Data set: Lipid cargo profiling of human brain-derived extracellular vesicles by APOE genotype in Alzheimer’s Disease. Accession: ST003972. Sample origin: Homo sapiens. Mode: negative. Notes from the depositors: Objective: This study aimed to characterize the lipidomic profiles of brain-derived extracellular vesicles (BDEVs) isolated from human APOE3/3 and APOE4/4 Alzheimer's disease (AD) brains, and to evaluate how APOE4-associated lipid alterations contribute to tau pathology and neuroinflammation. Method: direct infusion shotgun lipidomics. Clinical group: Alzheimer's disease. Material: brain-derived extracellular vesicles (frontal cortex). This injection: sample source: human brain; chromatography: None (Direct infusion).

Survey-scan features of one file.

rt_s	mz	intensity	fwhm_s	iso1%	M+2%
122	850.637	1.1e5	18	-	-
122	942.810	1.1e5	6	-	-
123	887.564	3.2e5	7	-	-
123	850.649	1.1e5	4	-	-
125	822.563	1.2e5	10	-	-
125	808.528	1.1e5	6	-	-
126	775.550	1.9e5	6	-	-
126	892.931	1.7e5	7	-	-
126	858.522	1.4e5	6	-	-
130	958.922	1.4e5	5	-	-
134	954.929	1.2e5	9	-	-
135	852.507	1.1e5	8	46	58
138	854.936	1.3e5	9	-	-
138	720.941	1.3e5	9	-	-
143	788.546	1.0e7	3	49	11
143	794.549	5.6e6	3	48	28
143	888.625	4.0e6	3	54	24
143	885.551	3.6e6	3	50	15
143	986.840	3.2e6	3	16	-
143	834.531	2.4e6	3	-	-
143	904.620	2.3e6	3	53	-
143	768.533	2.3e6	3	48	30
143	600.514	2.2e6	3	39	29
143	906.636	2.2e6	3	54	14
143	835.535	2.1e6	3	39	18
143	765.570	2.0e6	3	45	24
143	902.641	1.4e6	3	53	23
143	860.640	1.4e6	3	52	22
143	844.645	1.2e6	3	48	22
143	862.655	1.1e6	3	57	31
143	972.836	1.1e6	3	17	-
143	892.620	1.0e6	3	54	13
143	682.592	9.8e5	3	44	22
143	701.514	9.7e5	3	43	10
143	822.580	9.5e5	3	54	28
143	918.636	8.6e5	3	53	-
143	916.657	8.6e5	3	61	12
143	847.647	7.8e5	3	-	-
143	920.849	7.3e5	6	24	-
143	932.652	7.2e5	3	59	28
143	838.562	6.8e5	3	50	-
143	846.551	6.6e5	3	48	77
143	920.652	6.5e5	3	61	16
143	849.644	6.2e5	3	25	16
143	848.640	5.8e5	3	-	-
143	628.545	5.7e5	3	35	31
143	863.567	5.6e5	3	48	13
143	760.514	5.5e5	3	38	-
143	747.520	5.3e5	3	42	-
143	820.565	5.2e5	3	49	22
143	642.947	5.2e5	4	-	-
143	766.518	5.2e5	3	39	28
143	812.547	5.0e5	3	53	-
143	737.538	4.9e5	3	46	25
143	726.546	4.7e5	3	43	-
143	586.498	4.7e5	4	37	34
143	758.536	4.6e5	3	45	-
143	598.498	4.5e5	3	39	27
143	824.547	4.4e5	3	-	-
143	802.562	4.4e5	3	49	-
143	592.950	4.2e5	4	-	-
143	810.529	4.2e5	3	52	-
143	878.605	4.1e5	2	43	-
143	742.941	4.1e5	4	-	-
143	692.944	4.1e5	5	-	-
143	861.551	3.9e5	3	52	-
143	800.546	3.9e5	3	65	-
143	773.535	3.8e5	3	29	42
143	659.948	3.8e5	9	43	-
143	874.656	3.8e5	3	62	23
143	834.624	3.7e5	3	45	-
143	858.661	3.6e5	3	50	-
143	857.520	3.5e5	3	47	-
143	792.938	3.5e5	4	-	-
143	572.482	3.4e5	3	41	33
143	953.842	3.3e5	5	-	-
143	576.955	3.3e5	5	-	-
143	700.530	3.2e5	3	43	-
143	775.937	3.2e5	2	35	-
143	759.520	3.1e5	3	-	-
143	725.940	2.9e5	4	37	-
143	876.672	2.9e5	3	64	-
143	626.952	2.9e5	3	-	-
143	699.498	2.9e5	3	42	-
143	806.547	2.9e5	2	40	106
143	742.541	2.8e5	3	50	-
143	709.945	2.8e5	5	-	-
143	886.609	2.8e5	3	-	-
143	744.556	2.7e5	3	49	-
143	762.567	2.7e5	3	45	37
143	675.942	2.7e5	3	47	-
143	750.546	2.6e5	3	61	29
143	759.942	2.6e5	3	43	-
143	938.835	2.6e5	3	-	-
143	629.493	2.5e5	5	39	37
143	832.551	2.5e5	3	53	-
143	892.932	2.5e5	5	-	-
143	875.931	2.4e5	3	41	-
143	840.579	2.4e5	3	52	-
143	825.934	2.4e5	4	51	-
143	673.482	2.4e5	3	38	-
143	716.525	2.3e5	3	32	-
143	693.472	2.3e5	3	42	-
143	876.626	2.3e5	3	59	-
143	679.508	2.3e5	3	53	-
143	766.540	2.2e5	3	52	-
143	836.581	2.2e5	3	53	-
143	866.593	2.2e5	3	59	-
143	842.593	2.2e5	3	135	-
143	909.551	2.0e5	3	63	-
143	654.949	2.0e5	12	-	-
143	809.939	2.0e5	2	38	-
143	992.926	2.0e5	3	-	-
143	936.941	2.0e5	4	-	-
143	747.499	2.0e5	3	46	-
143	586.316	2.0e5	3	-	-
143	808.932	1.9e5	3	-	-
143	925.927	1.9e5	4	86	-
143	958.922	1.9e5	3	-	-
143	564.331	1.8e5	3	37	-
143	771.518	1.8e5	2	-	-
143	872.676	1.8e5	3	51	-
143	625.945	1.8e5	5	-	-
143	908.926	1.7e5	4	46	-
143	920.927	1.7e5	4	-	-
143	914.641	1.7e5	3	-	-
143	941.807	1.7e5	3	58	-
143	820.934	1.7e5	32	-	-
143	763.554	1.7e5	3	59	-
143	833.521	1.7e5	3	-	-
143	858.930	1.7e5	3	-	-
143	970.945	1.6e5	3	-	-
143	655.509	1.6e5	3	47	-
143	861.663	1.6e5	3	-	-
143	780.535	1.6e5	4	-	-
143	728.563	1.6e5	4	56	-
143	812.582	1.6e5	4	-	-
143	554.955	1.6e5	21	-	-
143	743.443	1.6e5	3	-	-
143	556.318	1.5e5	3	-	-
143	624.955	1.5e5	4	-	-
143	892.535	1.5e5	3	73	-
143	580.326	1.5e5	3	-	-
143	913.583	1.4e5	3	-	-
143	584.953	1.4e5	4	-	-
143	849.662	1.4e5	3	-	-
143	941.923	1.4e5	5	-	-
143	975.924	1.4e5	4	72	-
143	822.530	1.4e5	4	51	-
143	610.452	1.4e5	5	-	-
143	567.951	1.3e5	3	-	-
143	604.952	1.3e5	25	-	-
143	640.348	1.3e5	3	-	-
143	580.965	1.3e5	4	-	-
143	778.578	1.3e5	3	-	-
143	720.941	1.3e5	12	-	-
143	770.954	1.3e5	3	-	-
143	852.507	1.3e5	3	55	51
143	656.577	1.2e5	5	51	-
143	874.610	1.2e5	4	-	-
143	809.518	1.2e5	4	-	-
143	764.523	1.2e5	4	-	-
143	960.938	1.2e5	3	-	-
143	693.446	1.1e5	4	-	-
143	696.608	1.1e5	4	67	-
143	558.956	1.1e5	3	-	-
143	933.537	1.1e5	4	-	-
143	667.946	1.1e5	4	-	-
143	575.948	1.1e5	3	-	-
143	680.576	1.1e5	3	-	-
143	745.504	1.1e5	4	-	-
143	821.632	1.1e5	4	-	-
143	658.527	1.1e5	3	-	-
143	562.316	1.1e5	3	-	-
143	690.946	1.1e5	5	-	-
143	713.495	1.1e5	5	-	-
143	791.941	1.0e5	3	-	-
143	767.940	1.0e5	4	-	-
143	911.894	1.0e5	5	-	-
144	786.531	2.2e6	3	38	-
144	816.578	7.9e5	3	52	-
144	814.562	7.0e5	3	52	-
144	784.551	6.2e5	3	54	-
144	671.269	4.8e5	3	46	30
144	792.533	4.7e5	3	38	-
144	793.601	3.7e5	3	51	28
144	774.529	3.4e5	3	47	-
144	883.536	3.0e5	3	50	-
144	802.525	2.3e5	3	44	26
144	775.550	2.2e5	3	42	-
144	852.577	2.0e5	3	39	-
144	762.522	1.8e5	3	-	-
144	619.417	1.8e5	3	-	-
144	870.948	1.7e5	3	-	-
144	942.928	1.6e5	5	-	-
144	844.536	1.6e5	3	46	-
144	797.567	1.5e5	2	-	-
144	816.534	1.4e5	3	65	-
144	754.540	1.4e5	3	-	-
144	725.997	1.4e5	3	87	-
144	931.521	1.3e5	3	63	-
144	836.946	1.3e5	38	-	-
144	818.551	1.3e5	3	-	-
144	804.541	1.2e5	3	56	62
144	854.936	1.2e5	12	-	-
144	860.944	1.2e5	3	-	-
144	772.552	1.2e5	3	-	-
144	778.517	1.2e5	3	-	-
144	684.608	1.2e5	4	64	-
144	708.439	1.2e5	3	72	-
144	588.957	1.1e5	9	-	-
144	704.946	1.1e5	12	-	-
144	808.528	1.1e5	3	-	-
144	724.487	1.1e5	3	-	-
144	820.515	1.1e5	3	-	-
144	810.566	1.1e5	4	53	-
144	558.284	1.1e5	5	-	-
144	659.551	1.1e5	3	-	-
144	780.570	1.0e5	3	-	-
144	858.626	1.0e5	4	60	-
155	716.524	2.0e5	3	-	-
159	559.954	6.8e5	4	-	-
159	609.951	6.7e5	2	-	-
159	875.930	2.8e5	2	-	-
159	925.927	2.7e5	2	-	-
159	975.924	2.1e5	2	-	-
159	809.939	2.1e5	2	30	-
159	754.943	2.0e5	9	-	-
159	617.948	1.9e5	2	-	-
159	660.450	1.6e5	2	-	-
159	859.936	1.5e5	2	-	-
159	560.455	1.5e5	8	-	-
159	793.440	1.4e5	3	-	-
159	643.449	1.4e5	9	-	-
159	876.432	1.3e5	2	-	-
159	986.917	1.3e5	4	-	-
159	634.949	1.3e5	3	-	-
159	776.438	1.3e5	5	-	-
159	868.952	1.2e5	19	-	-
159	688.951	1.2e5	8	-	-
159	790.940	1.1e5	6	72	-
159	684.946	1.1e5	2	-	-
159	717.942	1.1e5	5	-	-
159	590.952	1.1e5	13	58	-
159	968.947	1.0e5	20	-	-
159	586.961	1.0e5	8	-	-
170	796.562	1.0e5	7	-	-
175	886.609	2.2e5	3	56	-
175	858.522	1.4e5	5	-	-
175	833.520	1.4e5	3	-	-
175	913.583	1.2e5	3	51	-
175	725.495	1.2e5	5	78	-
175	834.566	1.1e5	4	-	-
176	891.645	3.0e5	3	-	-
176	888.570	1.8e5	3	-	-
176	909.551	1.7e5	3	52	-
176	761.517	1.6e5	4	-	-
176	693.472	1.6e5	3	35	-
176	825.549	1.5e5	3	-	-
176	797.567	1.4e5	3	-	-
176	808.528	1.2e5	3	-	-
176	862.555	1.1e5	3	-	-
176	905.658	1.1e5	3	-	-
176	841.581	1.1e5	3	-	-
176	902.607	1.1e5	10	-	-
176	772.552	1.0e5	3	-	-
189	768.569	1.7e5	4	22	-
189	738.542	1.6e5	4	-	-
189	847.647	5.5e5	4	-	-
189	893.623	3.1e5	3	27	-
189	919.639	2.3e5	3	-	-
189	834.624	2.2e5	9	-	-
189	793.537	1.5e5	4	-	-
189	865.656	1.5e5	4	37	-
189	767.521	1.5e5	4	77	-
189	806.548	1.5e5	3	44	-
189	846.661	1.3e5	4	-	-
189	794.601	1.2e5	8	71	-
189	844.565	1.1e5	4	45	-
189	659.551	1.1e5	15	-	-
189	798.552	1.1e5	4	-	-
190	861.643	5.2e5	4	37	-
190	874.656	2.6e5	4	-	-
190	878.605	2.5e5	4	-	-
190	857.520	2.4e5	4	-	-
190	821.568	2.3e5	3	-	-
190	847.554	2.1e5	3	-	-
190	876.671	2.0e5	8	64	-
190	849.549	2.0e5	4	-	-
190	744.557	1.7e5	4	53	-
190	876.626	1.4e5	3	-	-
190	909.551	1.4e5	3	-	-
190	803.565	1.3e5	4	-	-
190	818.551	1.0e5	4	36	-
193	824.576	1.6e5	3	-	-
194	852.507	1.1e5	7	-	-
194	774.545	1.0e5	3	-	-
198	859.664	1.3e5	3	29	-
202	883.536	1.5e5	3	-	-
204	888.625	3.1e6	2	54	29
204	885.551	2.5e6	4	56	19
204	600.514	2.2e6	4	39	28
204	906.636	2.0e6	2	50	13
204	904.621	1.9e6	2	50	-
204	860.640	1.2e6	4	-	-
204	902.641	1.2e6	2	54	-
204	862.655	1.0e6	4	-	-
204	844.645	9.4e5	4	60	26
204	682.592	8.8e5	4	50	28
204	892.620	8.3e5	2	45	11
204	836.541	7.5e5	2	-	-
204	916.657	7.5e5	2	52	13
204	847.647	6.5e5	4	-	-
204	932.652	6.4e5	2	55	21
204	918.636	6.3e5	2	54	-
204	784.551	5.9e5	4	-	-
204	846.551	5.0e5	4	-	-
204	848.639	4.9e5	4	-	-
204	849.644	4.5e5	4	25	22
204	863.567	4.1e5	4	56	-
204	878.605	3.3e5	2	55	-
204	572.482	3.3e5	4	-	-
204	874.656	3.2e5	4	58	22
204	864.651	3.1e5	3	62	-
204	921.655	3.0e5	2	-	-
204	857.520	2.9e5	4	-	-
204	793.601	2.9e5	7	-	-
204	861.552	2.9e5	2	52	-
204	858.661	2.8e5	7	-	-
204	700.530	2.8e5	4	-	-
204	642.947	2.6e5	2	-	-
204	759.520	2.5e5	4	-	-
204	742.942	2.4e5	2	-	-
204	762.567	2.3e5	4	-	-
204	629.548	2.2e5	7	-	-
204	792.938	2.0e5	2	-	-
204	806.548	2.0e5	4	44	-
204	587.501	1.9e5	4	-	-
204	744.557	1.9e5	7	52	-
204	941.807	1.9e5	2	-	-
204	786.568	1.8e5	4	-	-
204	876.626	1.7e5	2	60	-
204	909.551	1.7e5	4	50	-
204	863.640	1.7e5	6	-	-
204	759.539	1.7e5	7	-	-
204	725.940	1.7e5	4	-	-
204	872.676	1.6e5	4	-	-
204	877.675	1.6e5	4	-	-
204	740.502	1.5e5	6	-	-
204	748.524	1.5e5	6	-	-
204	588.495	1.5e5	10	-	-
204	675.942	1.4e5	3	-	-
204	825.934	1.4e5	2	-	-
204	775.937	1.4e5	2	58	-
204	905.659	1.4e5	4	-	-
204	656.576	1.4e5	5	-	-
204	835.628	1.3e5	4	-	-
204	804.541	1.3e5	2	-	-
204	809.552	1.3e5	6	-	-
204	968.947	1.2e5	2	-	-
204	759.942	1.2e5	4	-	-
204	958.922	1.2e5	6	-	-
204	834.566	1.2e5	2	-	-
204	680.576	1.2e5	2	37	-
204	942.928	1.1e5	6	-	-
204	768.516	1.1e5	4	-	-
204	868.952	1.1e5	8	-	-
204	908.926	1.1e5	2	-	-
205	861.663	1.1e5	4	-	-
206	728.562	1.4e5	9	-	-
209	892.620	6.8e5	3	-	-
209	861.643	5.1e5	3	-	-
209	628.545	4.9e5	4	-	-
209	863.659	4.8e5	4	-	-
209	920.652	4.7e5	4	-	-
209	845.648	4.5e5	4	21	11
209	586.498	4.5e5	4	-	-
209	598.498	3.9e5	4	43	-
209	848.545	3.7e5	3	43	26
209	559.954	3.6e5	2	-	-
209	692.944	3.4e5	2	-	-
209	773.535	3.2e5	3	-	-
209	802.561	3.2e5	3	52	-
209	933.655	3.2e5	3	-	-
209	642.947	3.1e5	2	-	-
209	592.950	3.1e5	2	-	-
209	919.639	2.9e5	3	-	-
209	861.551	2.7e5	3	36	-
209	878.605	2.7e5	3	48	-
209	659.948	2.6e5	2	16	-
209	603.514	2.5e5	4	27	-
209	834.624	2.5e5	3	-	-
209	742.941	2.4e5	2	-	-
209	565.440	2.4e5	4	36	-
209	886.609	2.3e5	3	56	-
209	847.554	2.2e5	3	-	-
209	876.672	2.2e5	4	-	-
209	904.656	2.1e5	3	-	-
209	813.550	2.1e5	3	-	-
209	709.945	2.1e5	2	-	-
